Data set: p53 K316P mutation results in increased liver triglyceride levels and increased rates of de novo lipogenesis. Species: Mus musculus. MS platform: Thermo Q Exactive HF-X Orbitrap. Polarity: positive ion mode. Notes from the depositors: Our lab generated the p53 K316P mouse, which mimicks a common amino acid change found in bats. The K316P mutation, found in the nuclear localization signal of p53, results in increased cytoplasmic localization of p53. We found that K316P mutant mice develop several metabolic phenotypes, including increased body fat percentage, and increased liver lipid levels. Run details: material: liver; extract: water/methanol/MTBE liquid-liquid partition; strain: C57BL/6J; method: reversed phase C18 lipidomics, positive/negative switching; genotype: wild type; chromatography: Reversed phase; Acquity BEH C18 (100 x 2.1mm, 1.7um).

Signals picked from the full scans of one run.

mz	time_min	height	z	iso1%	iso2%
793.6324	12.88	4.9e6	1	49	-
868.7204	12.88	4.8e6	-	-	-
463.4305	12.88	4.6e6	-	-	-
219.1019	12.88	4.6e6	-	-	-
439.2850	12.88	4.5e6	-	-	-
235.0967	12.88	4.5e6	-	-	-
585.5399	12.88	4.4e6	-	-	-
658.6507	12.88	4.4e6	-	-	-
453.3002	12.88	4.2e6	-	-	-
327.3048	12.88	4.1e6	-	-	-
341.3206	12.88	3.9e6	-	-	-
475.4306	12.88	3.9e6	-	-	-
781.6133	12.88	3.7e6	-	-	-
319.1908	12.88	3.3e6	-	-	-
355.2271	12.88	3.1e6	-	-	-
275.1283	12.88	2.9e6	-	-	-
428.2846	12.88	2.6e6	-	-	-
245.2267	12.88	2.4e6	-	-	-
369.3521	12.88	2.1e6	-	-	-
877.8053	12.88	1.8e6	-	-	-
1092.7671	12.88	1.4e6	-	-	-
790.5354	12.88	1.4e6	-	-	-
689.6436	12.90	5.0e6	-	-	-
830.6644	12.90	4.8e6	-	-	-
944.7503	12.90	2.7e6	-	-	-
388.3941	12.90	1.6e6	-	-	-
602.6240	12.93	2.9e7	1	42	-
1467.2494	12.93	2.2e7	1	115	59
737.7497	12.93	1.3e7	1	59	-
368.3889	12.93	1.1e7	-	-	-
252.2686	12.93	7.2e6	-	-	-
1306.2920	12.93	6.7e6	-	-	-
1445.2682	12.93	5.7e6	1	106	-
1087.7984	12.93	2.1e6	-	-	-
565.5667	12.93	1.7e6	-	-	-
1300.2833	12.95	2.4e7	1	91	45
282.2793	12.95	1.9e7	1	22	-
688.6009	12.95	1.8e7	1	49	-
888.7651	12.95	1.3e7	1	65	-
893.7256	12.95	1.2e7	1	57	-
751.7655	12.95	1.0e7	1	63	-
656.6539	12.95	6.8e6	-	-	-
871.7361	12.95	4.4e6	1	51	-
764.5238	12.95	3.1e6	-	-	-
1546.3193	12.95	2.9e6	-	-	-
909.6931	12.95	2.4e6	-	-	-
792.5550	12.95	2.0e6	-	-	-
684.6139	12.97	1.3e7	1	45	-
869.6642	12.97	1.1e7	1	63	-
914.7808	12.97	9.2e6	1	63	-
579.5349	12.97	7.2e6	1	47	-
615.4988	12.97	6.8e6	1	40	-
712.6818	12.97	5.7e6	1	51	-
605.5504	12.97	5.6e6	1	48	-
1395.9345	12.97	3.4e6	1	92	-
774.6623	12.97	3.1e6	-	-	-
409.3314	12.97	2.5e6	-	-	-
662.6445	12.97	2.3e6	-	-	-
853.7202	12.97	1.8e6	-	-	-
814.6934	12.99	2.6e7	-	-	-
937.6687	12.99	2.3e7	1	62	-
819.6505	12.99	6.7e6	1	79	-
1571.3325	12.99	5.1e6	1	98	-
517.4258	12.99	3.9e6	1	45	-
340.3940	12.99	2.2e6	-	-	-
883.6803	12.99	1.8e6	-	-	-
652.5380	12.99	1.7e6	-	-	-
836.6226	12.99	1.6e6	-	-	-
1421.9496	13.02	2.5e7	1	92	46
987.6844	13.02	1.9e7	1	69	31
900.7142	13.02	1.7e7	1	36	17
950.7269	13.02	1.3e7	-	-	-
619.4725	13.02	1.2e7	1	45	-
1438.9758	13.02	1.1e7	1	95	43
1042.7857	13.02	8.0e6	1	90	-
1443.9306	13.02	6.4e6	1	95	-
1000.8339	13.02	4.0e6	-	-	-
338.3418	13.02	3.8e6	-	-	-
622.6501	13.02	2.5e6	-	-	-
959.7923	13.02	1.7e6	-	-	-
809.5883	13.02	1.4e6	-	-	-
892.7913	13.02	1.3e6	-	-	-
1016.7707	13.04	3.3e7	1	74	-
1491.9191	13.04	8.3e6	1	91	-
669.4881	13.04	6.6e6	1	53	-
1488.9941	13.04	5.3e6	1	107	-
970.7686	13.04	4.9e6	-	-	-
1021.7264	13.04	3.5e6	-	-	-
1513.9103	13.04	3.0e6	-	-	-
1485.9187	13.04	2.9e6	1	84	-
1050.8486	13.04	2.8e6	1	103	-
1036.8326	13.04	2.6e6	1	81	-
1008.8000	13.04	2.4e6	1	82	-
846.7538	13.04	1.6e6	-	-	-
880.7451	13.04	1.6e6	-	-	-
489.3944	13.04	1.5e6	-	-	-
368.4254	13.06	1.0e7	-	-	-
750.6606	13.06	8.5e6	1	49	-
839.6986	13.06	7.8e6	-	-	-
664.6601	13.06	6.0e6	1	49	-
776.6764	13.06	5.4e6	1	50	-
628.6390	13.06	4.2e6	-	-	-
874.7859	13.06	3.9e6	1	63	-
724.6447	13.06	3.7e6	1	53	-
876.8006	13.06	3.1e6	-	-	-
902.8172	13.06	2.4e6	1	61	-
886.7488	13.06	1.7e6	-	-	-
453.3940	13.06	1.6e6	-	-	-
550.4913	13.06	1.5e6	-	-	-
848.7701	13.06	1.5e6	-	-	-
537.4882	13.06	1.3e6	-	-	-
655.5673	13.06	1.2e6	-	-	-
1519.9615	13.08	3.1e7	1	93	49
569.4567	13.08	2.6e7	1	43	-
1129.3174	13.08	1.3e7	1	99	72
1128.3159	13.08	1.1e7	-	-	-
887.6534	13.08	1.1e7	1	75	28
635.6526	13.08	1.1e7	-	-	-
939.6740	13.08	5.9e6	-	-	-
704.6912	13.08	5.8e6	1	50	-
1541.9394	13.08	5.7e6	1	92	-
543.4411	13.08	5.5e6	1	42	-
802.6915	13.08	4.7e6	1	60	-
686.6444	13.08	4.6e6	-	-	-
910.7472	13.08	4.5e6	1	68	-
986.8181	13.08	4.2e6	1	75	-
809.6448	13.08	3.5e6	-	-	-
861.6362	13.08	3.2e6	1	60	-
1001.8361	13.08	2.7e6	-	-	-
857.7529	13.08	2.7e6	-	-	-
908.7740	13.08	2.6e6	-	-	-
958.7875	13.08	2.6e6	-	-	-
1535.9314	13.08	2.3e6	-	-	-
698.6288	13.08	2.1e6	-	-	-
951.8210	13.08	2.0e6	-	-	-
870.7349	13.08	1.6e6	-	-	-
849.6972	13.11	2.6e7	1	61	19
882.7336	13.11	1.1e7	1	69	-
696.6861	13.11	6.1e6	1	52	-
994.3320	13.11	2.6e6	-	-	-
678.6751	13.11	2.0e6	-	-	-
923.7663	13.11	1.4e6	-	-	-
1107.7881	13.11	1.2e6	-	-	-
1435.9665	13.13	1.1e7	1	79	42
585.4880	13.13	8.3e6	-	-	-
936.8058	13.13	4.0e6	1	53	-
1086.7959	13.13	2.5e6	-	-	-
864.7612	13.13	1.9e6	-	-	-
788.6758	13.15	1.9e7	1	48	-
1012.8354	13.15	1.3e7	1	84	-
1026.8496	13.15	1.3e7	1	71	-
845.6634	13.15	1.1e7	1	59	-
213.1638	13.15	7.8e6	-	-	-
823.6823	13.15	6.5e6	1	58	-
938.7794	13.15	4.5e6	1	72	-
201.1639	13.15	3.7e6	-	-	-
1457.9479	13.15	3.1e6	-	-	-
1543.9536	13.15	2.9e6	-	-	-
907.7174	13.15	2.3e6	-	-	-
975.7439	13.18	3.2e7	1	63	24
913.6685	13.18	2.9e7	1	70	25
1013.7015	13.18	2.1e7	1	66	36
1518.0279	13.18	1.8e7	1	43	-
695.5034	13.18	1.3e7	1	59	-
1522.9769	13.18	7.6e6	1	106	-
984.8050	13.18	6.6e6	1	61	-
243.2877	13.18	6.4e6	-	-	-
1062.8465	13.18	6.1e6	1	60	-
950.8157	13.18	3.8e6	-	-	-
948.8022	13.18	2.7e6	-	-	-
1034.8172	13.18	2.7e6	-	-	-
1130.8747	13.18	2.2e6	-	-	-
429.3190	13.18	2.0e6	-	-	-
613.4835	13.18	1.3e6	-	-	-
326.3783	13.18	1.3e6	-	-	-
1495.9606	13.20	2.8e7	1	102	-
648.7382	13.20	2.4e7	1	57	-
874.7278	13.20	1.5e7	-	-	-
962.8187	13.20	1.5e7	1	68	19
976.8315	13.20	1.2e7	1	72	30
1156.8864	13.20	7.0e6	1	66	-
974.7294	13.20	7.0e6	-	-	-
1420.9378	13.20	5.8e6	-	-	-
676.6618	13.20	4.2e6	1	40	-
857.7031	13.20	3.9e6	1	70	-
1397.9502	13.22	2.8e7	1	93	38
1018.7857	13.22	1.8e7	1	84	-
1414.9789	13.22	1.1e7	1	85	34
934.7896	13.22	6.2e6	1	52	-
936.7615	13.22	5.2e6	1	64	-
496.4439	13.22	3.4e6	-	-	-
812.6114	13.22	3.2e6	-	-	-
712.6455	13.24	2.1e7	1	40	14
593.4571	13.24	6.0e6	1	47	-
941.8028	13.24	5.5e6	-	-	-
813.6857	13.24	4.7e6	-	-	-
549.4884	13.24	4.5e6	-	-	-
523.4726	13.24	4.2e6	-	-	-
1502.8969	13.24	3.0e6	1	131	-
1487.9364	13.27	2.7e7	1	87	51
